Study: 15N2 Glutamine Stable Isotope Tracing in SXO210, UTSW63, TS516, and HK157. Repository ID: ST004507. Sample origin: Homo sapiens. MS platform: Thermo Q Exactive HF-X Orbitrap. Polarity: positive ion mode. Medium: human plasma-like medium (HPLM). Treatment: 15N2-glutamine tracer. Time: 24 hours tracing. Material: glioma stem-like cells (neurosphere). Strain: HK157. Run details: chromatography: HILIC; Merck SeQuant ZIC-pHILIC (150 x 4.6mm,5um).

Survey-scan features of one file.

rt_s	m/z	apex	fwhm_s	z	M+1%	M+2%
287	353.115	5.8e4	11	-	-	-
287	252.048	4.8e4	14	-	-	-
287	139.111	3.7e4	23	-	-	-
287	90.074	3.1e4	21	-	-	-
287	455.183	2.8e4	8	-	-	-
287	193.094	2.8e4	16	-	-	-
287	309.125	2.5e4	8	-	-	-
288	224.841	4.9e4	8	-	-	-
288	550.160	3.7e4	11	-	-	-
288	566.133	2.9e4	9	-	-	-
289	78.955	3.1e5	43	-	-	-
289	275.074	2.9e5	9	1	9	-
289	118.065	4.2e4	11	-	-	-
289	289.039	4.2e4	5	-	-	-
289	313.029	2.4e4	8	-	-	-
289	212.152	2.1e4	9	-	-	-
290	528.177	4.5e4	11	-	-	-
290	231.065	3.2e4	9	-	-	-
291	305.013	4.3e4	7	-	-	-
291	231.069	2.7e4	9	-	-	-
291	212.100	2.7e4	16	-	-	-
293	130.161	3.4e4	13	-	-	-
293	252.048	2.9e4	19	-	-	-
293	102.066	2.7e4	9	-	-	-
293	151.096	2.3e4	7	-	-	-
294	306.973	5.4e4	57	-	-	-
296	132.101	1.5e5	12	-	-	-
296	290.999	1.1e5	74	-	-	-
296	196.983	2.8e4	6	-	-	-
296	181.009	2.8e4	6	-	-	-
296	167.091	2.6e4	8	-	-	-
297	100.021	1.9e5	7	-	-	-
297	205.047	1.4e5	7	-	-	-
297	205.964	5.2e4	5	-	-	-
297	118.068	3.9e4	11	-	-	-
297	130.186	3.2e4	25	-	-	-
297	138.042	2.2e4	5	-	-	-
299	189.990	3.9e4	6	-	-	-
299	322.908	2.9e4	27	-	-	-
299	335.027	2.7e4	22	-	-	-
299	254.041	2.4e4	22	-	-	-
300	153.063	2.5e5	49	-	-	-
300	231.069	2.6e4	11	-	-	-
300	85.028	2.2e4	11	-	-	-
301	338.882	4.4e4	26	-	-	-
301	328.955	2.2e4	35	-	-	-
302	212.032	3.0e4	13	-	-	-
302	124.039	3.0e4	13	-	-	-
303	224.841	3.9e4	11	-	-	-
303	204.051	3.8e4	9	-	-	-
304	80.948	1.4e5	127	-	-	-
304	304.898	3.9e4	32	-	-	-
304	127.123	3.4e4	7	-	-	-
306	88.050	3.4e5	46	-	-	-
306	209.101	4.9e4	7	-	-	-
306	229.153	3.5e4	13	-	-	-
306	188.127	2.6e4	46	-	-	-
307	231.083	1.8e5	7	-	-	-
307	241.153	8.6e4	9	-	-	-
307	115.086	6.8e4	9	-	-	-
307	247.057	4.3e4	5	-	-	-
309	279.083	1.2e5	11	-	-	-
310	265.138	1.8e5	11	1	11	-
310	241.127	1.6e5	8	-	-	-
311	148.096	6.1e4	8	-	-	-
311	262.863	2.6e4	34	-	-	-
311	94.065	2.4e4	20	-	-	-
313	423.204	4.9e4	13	-	-	-
313	143.154	2.2e4	19	-	-	-
314	212.101	2.4e4	9	-	-	-
315	196.093	4.4e4	5	-	-	-
315	132.987	4.0e4	9	-	-	-
316	87.044	3.3e4	14	-	-	-
316	98.096	2.2e4	29	-	-	-
317	228.097	1.6e5	9	-	-	-
317	286.149	4.3e4	7	-	-	-
318	266.053	2.9e5	8	1	9	8
318	181.028	2.6e5	12	-	-	-
318	250.079	2.5e5	8	1	9	-
318	95.024	2.2e4	16	-	-	-
320	337.145	1.7e5	11	1	13	-
320	139.122	8.8e4	39	-	-	-
320	83.059	3.0e4	6	-	-	-
320	157.136	3.0e4	7	-	-	-
320	242.877	2.4e4	25	-	-	-
321	315.163	5.8e4	9	-	-	-
321	244.931	3.3e4	26	-	-	-
321	282.888	2.4e4	11	-	-	-
321	155.117	2.1e4	19	-	-	-
322	312.981	3.3e4	23	-	-	-
322	353.119	3.3e4	13	-	-	-
322	129.138	2.2e4	14	-	-	-
322	128.107	2.2e4	22	-	-	-
323	213.122	5.7e4	22	-	-	-
323	372.828	2.4e4	19	-	-	-
324	164.091	3.8e4	15	-	-	-
324	146.117	3.8e4	11	-	-	-
324	157.096	3.7e4	18	-	-	-
324	117.138	3.0e4	11	-	-	-
324	117.065	2.5e4	19	-	-	-
